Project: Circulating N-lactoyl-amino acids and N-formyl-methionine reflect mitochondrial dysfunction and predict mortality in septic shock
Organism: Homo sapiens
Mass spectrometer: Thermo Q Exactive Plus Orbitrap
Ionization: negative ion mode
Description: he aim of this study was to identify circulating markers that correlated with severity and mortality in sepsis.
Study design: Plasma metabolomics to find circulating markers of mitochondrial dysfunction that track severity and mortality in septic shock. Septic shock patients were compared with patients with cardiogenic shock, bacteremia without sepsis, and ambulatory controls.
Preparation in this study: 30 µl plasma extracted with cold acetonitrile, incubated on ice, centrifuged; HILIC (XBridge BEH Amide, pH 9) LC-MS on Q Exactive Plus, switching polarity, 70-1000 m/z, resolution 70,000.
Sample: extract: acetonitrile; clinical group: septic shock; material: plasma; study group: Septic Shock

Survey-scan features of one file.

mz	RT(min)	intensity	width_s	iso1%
226.996	2.89	9.6e4	22	-
443.146	2.89	6.9e4	20	-
537.251	2.89	4.4e4	48	-
520.062	2.91	2.4e5	19	29
125.024	2.91	1.3e5	24	-
218.989	2.91	1.1e5	22	-
196.976	2.91	6.8e4	38	-
229.002	2.91	6.7e4	21	-
122.025	2.91	4.9e4	31	-
228.993	2.91	4.8e4	16	-
132.020	2.91	4.5e4	54	-
252.013	2.91	3.3e4	20	-
454.172	2.91	3.1e4	17	-
99.009	2.93	4.1e5	41	-
84.009	2.93	1.7e5	57	-
304.003	2.93	6.3e4	15	-
93.035	2.93	5.9e4	19	-
951.323	2.93	3.7e4	20	-
117.059	2.95	1.3e5	22	-
97.066	2.95	4.7e4	17	-
142.992	2.95	4.1e4	21	-
127.001	2.97	2.1e5	31	-
133.051	2.97	7.7e4	22	-
90.010	2.97	7.3e4	9	-
123.045	2.97	6.7e4	37	-
194.004	2.97	6.6e4	28	-
191.073	2.97	5.8e4	9	-
328.047	2.97	5.6e4	12	-
148.983	2.97	5.6e4	27	-
281.089	2.97	4.5e4	19	-
277.033	2.97	4.3e4	21	-
319.063	2.97	4.0e4	9	-
157.051	2.97	3.6e4	20	-
284.089	2.99	2.3e5	11	13
91.040	2.99	2.2e5	9	-
149.082	2.99	1.6e5	11	-
268.026	2.99	8.4e4	11	-
638.189	2.99	6.5e4	12	-
123.056	2.99	4.0e4	32	-
152.046	2.99	4.0e4	16	-
